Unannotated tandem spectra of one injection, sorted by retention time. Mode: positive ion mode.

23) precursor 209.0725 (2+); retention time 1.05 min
209.0723	999

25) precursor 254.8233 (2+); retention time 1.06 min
80.9477	999
138.9062	80
196.8649	18

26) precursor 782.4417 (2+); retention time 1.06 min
80.9477	876
82.9447	310
96.9217	57
104.9922	59
138.9064	135
140.9038	64
186.9947	49
196.8647	418
198.8618	430
200.8585	110
220.9096	36
244.9534	151
246.9497	39
254.8230	574
256.8202	999
258.8171	400
260.8153	39
312.7810	103
314.7786	219
316.7763	141
370.7398	36
372.7360	209
374.7340	171
430.6953	178
432.6931	198
434.6880	44
490.6497	58
492.6477	47

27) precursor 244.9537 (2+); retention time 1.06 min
80.9477	999
104.9921	591
162.9505	19
186.9953	23

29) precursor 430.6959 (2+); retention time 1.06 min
80.9477	999
82.9447	164
138.9062	118
140.9033	53
196.8648	180
198.8618	130
254.8234	64
256.8203	82

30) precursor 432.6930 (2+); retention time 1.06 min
80.9477	999
82.9447	423
104.9921	881
138.9062	98
140.9031	110
142.9003	13
186.9950	535
196.8647	116
198.8618	233
200.8587	57
254.8225	21
256.8202	106
258.8168	59
268.9972	63
374.0331	11

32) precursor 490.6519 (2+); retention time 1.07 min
80.9477	999
82.9447	216
104.9921	799
138.9062	140
140.9033	101
142.9002	12
162.9504	51
186.9951	606
196.8647	135
198.8618	230
200.8587	34
244.9536	309
254.8228	56
256.8202	168
258.8169	55
268.9977	162
374.0342	10

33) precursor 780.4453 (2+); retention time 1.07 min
80.9477	999
82.9447	144
96.9218	101
98.9189	64
104.9921	153
112.8953	66
138.9062	141
140.9037	60
186.9951	73
196.8648	465
198.8618	300
220.9098	177
244.9534	470
254.8230	836
256.8202	693
258.8170	117
268.9985	51
278.8675	83
312.7812	144
314.7779	197
316.7754	53
370.7391	123
372.7377	210
374.7335	79
428.6974	57
430.6964	185
432.6933	107
488.6540	54

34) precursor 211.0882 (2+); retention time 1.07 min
211.0881	999

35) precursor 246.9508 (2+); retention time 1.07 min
80.9478	28
82.9447	999
104.9921	579
106.9985	12
164.9477	17
186.9952	22

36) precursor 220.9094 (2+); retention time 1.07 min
80.9477	999
104.9921	69
138.9062	16

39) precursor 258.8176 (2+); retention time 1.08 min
80.9477	984
82.9447	999
104.1068	28
138.9060	22
140.9032	95
142.9005	27
198.8620	16
200.8582	16

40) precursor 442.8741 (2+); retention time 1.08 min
80.9477	999
104.9921	574
138.9062	19
162.9505	83
186.9951	158
196.8647	19
220.9091	189
244.9535	348

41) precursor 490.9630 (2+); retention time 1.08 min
80.9477	639
82.9447	67
104.9921	999
138.9064	32
140.9031	26
162.9505	74
186.9951	755
196.8643	36
198.8617	48
244.9534	397
254.8230	15
256.8207	42
258.8181	18
268.9978	250

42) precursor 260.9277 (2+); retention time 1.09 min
80.9478	31
82.9447	69
96.9216	999
104.1068	10
120.9660	39

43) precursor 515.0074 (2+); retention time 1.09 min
80.9477	92
82.9448	32
104.9921	887
140.9031	14
186.9951	999
196.8644	11
198.8616	25
220.9089	22
222.9055	19
256.8198	14
268.9978	425

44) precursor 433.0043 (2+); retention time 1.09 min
80.9477	97
82.9447	42
104.9920	999
138.9057	12
186.9950	602
196.8646	11
198.8616	22
256.8193	12
268.9977	72

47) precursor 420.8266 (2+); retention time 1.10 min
80.9477	999
82.9447	356
104.9921	330
138.9061	39
140.9032	35
162.9505	49
164.9469	17
186.9953	64
191.0400	20
196.8648	27
198.8619	66
220.9091	154
222.9061	165
244.9537	98
246.9509	38
256.8196	11

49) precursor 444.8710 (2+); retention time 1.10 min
80.9477	999
82.9447	514
96.9217	69
104.1069	12
104.9921	843
138.9065	16
140.9033	17
162.9506	83
164.9481	48
186.9950	266
198.8623	26
198.9740	40
220.9091	95
221.0181	22
222.9063	175
244.9534	352
246.9250	13
246.9504	180
268.9965	13
280.9771	13

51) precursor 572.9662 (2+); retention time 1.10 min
80.9477	420
82.9446	29
104.9921	916
114.8932	10
138.9066	13
162.0502	21
162.9506	56
186.9950	999
196.8651	12
198.8624	20
220.9088	19
222.9069	23
244.9533	562
256.8204	28
268.9977	498
408.9564	11

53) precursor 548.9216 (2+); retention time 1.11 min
80.9477	827
82.9449	27
104.1066	13
104.9921	999
138.9378	52
162.9504	127
186.9951	724
191.0402	23
196.8649	25
198.8613	27
202.9692	10
220.9092	58
220.9411	14
244.9534	901
256.8204	24
268.9977	226

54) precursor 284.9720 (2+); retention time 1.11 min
62.9817	115
82.9445	67
104.1067	18
104.9920	225
120.0029	28
120.9659	999
144.9848	15
186.9954	27
202.9688	85
226.0325	40

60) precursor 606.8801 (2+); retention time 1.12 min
80.9477	629
82.9448	10
104.9921	552
114.8929	22
162.9505	92
186.9951	360
196.8645	21
198.8627	10
220.9091	179
244.9534	999
256.8205	15
268.9977	172
278.8678	20
302.9117	21
326.9566	11
360.8697	11

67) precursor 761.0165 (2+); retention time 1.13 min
80.9477	26
82.9447	11
96.9214	11
104.9921	414
128.9532	14
186.9950	871
220.9089	12
222.9065	12
244.9532	49
246.9513	24
268.9978	999
292.9582	10
351.0003	30
433.0034	52

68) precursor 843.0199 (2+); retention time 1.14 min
80.9477	18
82.9447	11
96.9215	13
104.9920	253
186.9950	644
220.9093	13
244.9532	54
246.9503	20
268.9977	999
351.0006	45
433.0033	90

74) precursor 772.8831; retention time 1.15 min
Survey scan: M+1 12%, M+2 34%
80.9478	267
82.9447	133
96.9215	52
104.9921	426
112.8956	26
128.9534	29
162.9500	47
164.9479	18
169.9858	18
176.0661	19
186.9952	552
220.9098	52
222.9064	88
236.8841	20
244.9535	999
246.9506	480
260.9266	23
268.9979	522
280.8657	25
295.0265	21
304.9089	27
326.9558	26
351.0002	19
362.8655	26
384.9142	29
386.9121	50
408.9563	23
444.8709	33

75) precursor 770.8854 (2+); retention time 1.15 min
80.9477	241
96.9216	35
98.9187	19
104.9921	314
112.8957	16
114.8927	30
120.9664	11
128.9532	19
136.9397	12
162.9507	55
169.9854	14
186.9951	386
191.0405	17
202.9675	10
220.9090	103
244.9534	999
246.9509	12
260.9271	25
262.9246	18
268.9977	350
284.9702	18
302.9114	38
326.9566	21
360.8701	13
384.9150	61
408.9590	20
442.8733	23
466.9164	17

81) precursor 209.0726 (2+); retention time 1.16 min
209.0724	999

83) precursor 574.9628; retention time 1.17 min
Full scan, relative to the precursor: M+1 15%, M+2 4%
80.9477	52
82.9447	321
96.9216	53
104.9921	923
128.9532	62
164.0295	30
164.9474	61
186.9951	999
187.9989	13
188.9997	29
202.9685	12
244.9542	49
246.9505	515
247.0039	31
268.9979	533
271.0020	20

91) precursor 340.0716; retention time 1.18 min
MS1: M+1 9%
176.0080	14
176.0404	26
176.0654	999

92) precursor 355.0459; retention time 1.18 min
173.0294	36
191.0400	999
191.0759	79
213.0219	55
231.0322	35
295.0249	19

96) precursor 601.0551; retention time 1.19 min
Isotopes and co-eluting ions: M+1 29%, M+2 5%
96.9218	36
98.9192	13
104.9924	19
128.9532	23
176.0659	11
186.9946	19
191.0400	999
191.0760	109
213.0217	187
231.0324	102
268.9991	11
273.0426	64
273.0735	14
295.0247	612
297.0121	11
355.0443	58
355.0840	19
377.0292	22

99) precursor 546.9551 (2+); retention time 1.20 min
51.9683	11
62.3891	12
62.9818	59
74.8461	12
78.9555	211
104.9921	75
120.9660	321
128.9539	19
135.0028	15
136.9400	999
137.0092	14
137.0287	43
144.9273	31
144.9846	18
160.9583	24
184.9762	15
186.9947	63
202.9691	400
218.9430	305
219.0833	69
221.2976	13
226.9879	68
235.2152	14
242.9613	164
268.9975	34
284.9716	182
300.9454	84
550.3952	16

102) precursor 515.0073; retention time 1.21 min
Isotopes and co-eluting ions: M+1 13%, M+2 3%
104.9920	841
128.9530	15
186.9950	999
268.9976	436

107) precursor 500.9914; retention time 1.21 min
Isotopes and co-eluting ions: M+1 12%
67.0690	10
67.9609	10
80.9476	23
90.9763	51
96.9212	21
98.9191	20
104.9920	919
112.8953	47
114.8929	42
128.9533	31
172.9791	158
174.0098	12
186.9950	999
254.9820	145
268.9976	322
450.7852	13

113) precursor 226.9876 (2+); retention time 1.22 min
62.9818	999
104.9921	30
106.9990	22
144.9847	73
229.0383	10

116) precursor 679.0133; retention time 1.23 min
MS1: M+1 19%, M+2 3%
104.9921	390
128.9533	65
186.9951	878
268.9979	999
292.9606	16
350.9998	25
433.0034	24

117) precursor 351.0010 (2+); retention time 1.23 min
104.9921	999
128.9530	20
186.9951	426
268.9985	24

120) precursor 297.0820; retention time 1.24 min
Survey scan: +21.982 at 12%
61.0104	12
73.0467	123
75.0262	11
91.0572	147
105.1104	23
163.9820	11
198.1174	12
214.0049	21
215.0087	56
225.0423	130
227.0216	28
229.0006	20
249.9950	13
265.0192	115
266.9986	194
281.0179	13
281.0503	553
283.0298	999

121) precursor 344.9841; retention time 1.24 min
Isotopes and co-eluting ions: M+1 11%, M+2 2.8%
98.9187	23
104.9921	999
180.8940	16
180.9779	22
198.9893	20
262.9809	317

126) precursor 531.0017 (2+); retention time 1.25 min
62.9817	291
69.5706	12
69.8109	12
70.5770	11
73.8489	12
85.6994	13
103.2192	14
104.9921	532
120.9659	719
126.3622	12
128.9533	39
144.9272	49
144.9845	207
186.9951	643
198.1575	13
202.9689	999
215.8280	11
226.9874	497
268.9977	304
284.9718	515
308.9902	19
389.6168	13

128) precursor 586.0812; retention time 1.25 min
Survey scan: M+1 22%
74.9026	13
77.0459	14
104.9921	26
128.9532	43
139.9978	18
176.0655	999
186.9949	29
258.0670	56
325.0437	15
340.0710	209
400.2039	16

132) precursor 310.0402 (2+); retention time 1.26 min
76.0214	168
78.0173	34
84.0441	13
86.0508	34
86.0963	42
116.0160	20
124.9371	13
132.0564	36
144.0110	25
144.9267	20
162.0216	104
164.0172	26
168.9634	999
169.9853	16
179.0484	72
181.0434	10
190.9449	18
228.0366	478
235.0643	30
250.9653	21
293.0701	10

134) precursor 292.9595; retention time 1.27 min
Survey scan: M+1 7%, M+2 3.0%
62.9817	12
112.8954	22
128.9532	999

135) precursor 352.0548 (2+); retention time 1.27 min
76.0056	64
78.1860	62
104.9922	651
105.9955	252
114.7666	71
120.0030	166
126.6255	60
128.9529	151
176.0662	64
184.0944	94
186.9952	151
187.9982	145
189.0242	174
205.9852	238
213.0230	109
223.0118	999
225.0234	76
229.8253	68
259.0116	77
277.0213	62
278.0063	80
289.0403	148
301.0406	456
307.0330	154
334.0424	105
335.0259	468
352.0543	917
355.2240	68

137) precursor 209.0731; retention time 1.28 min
64.9774	6
70.0650	7
209.0723	999

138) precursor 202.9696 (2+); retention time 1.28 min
62.7756	34
62.9818	214
66.9709	38
69.9569	43
70.0649	89
97.8124	44
101.0081	206
116.0700	147
118.7535	38
119.0186	999
120.9660	429
121.0163	43
137.0290	233
161.0288	98
161.0482	92
161.0653	194
179.0401	50
179.0763	86

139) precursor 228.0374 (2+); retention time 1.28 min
86.0962	98
124.9372	41
168.9633	999
228.0366	81

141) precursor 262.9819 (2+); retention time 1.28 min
78.2054	12
98.9187	120
104.9921	999
129.3650	10
180.8930	13
180.9778	19
191.8293	11
195.2877	10
198.9887	16
216.5394	11
271.8050	11

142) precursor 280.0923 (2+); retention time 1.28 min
71.6658	10
86.0962	102
104.1067	489
149.9397	14
161.1560	13
221.0181	999
222.0289	14
280.0917	250

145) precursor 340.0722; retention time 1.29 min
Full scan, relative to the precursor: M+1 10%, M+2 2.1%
131.0450	17
176.0654	999
181.0604	18
265.0389	23

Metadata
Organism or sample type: Homo sapiens
Mass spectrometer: Thermo Q Exactive Orbitrap
This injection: material: lung cancer cells; method: reversed phase C18, positive mode; strain: A549; genotype: wild type; time: 24 hours; sample source: A549 cell line
Study: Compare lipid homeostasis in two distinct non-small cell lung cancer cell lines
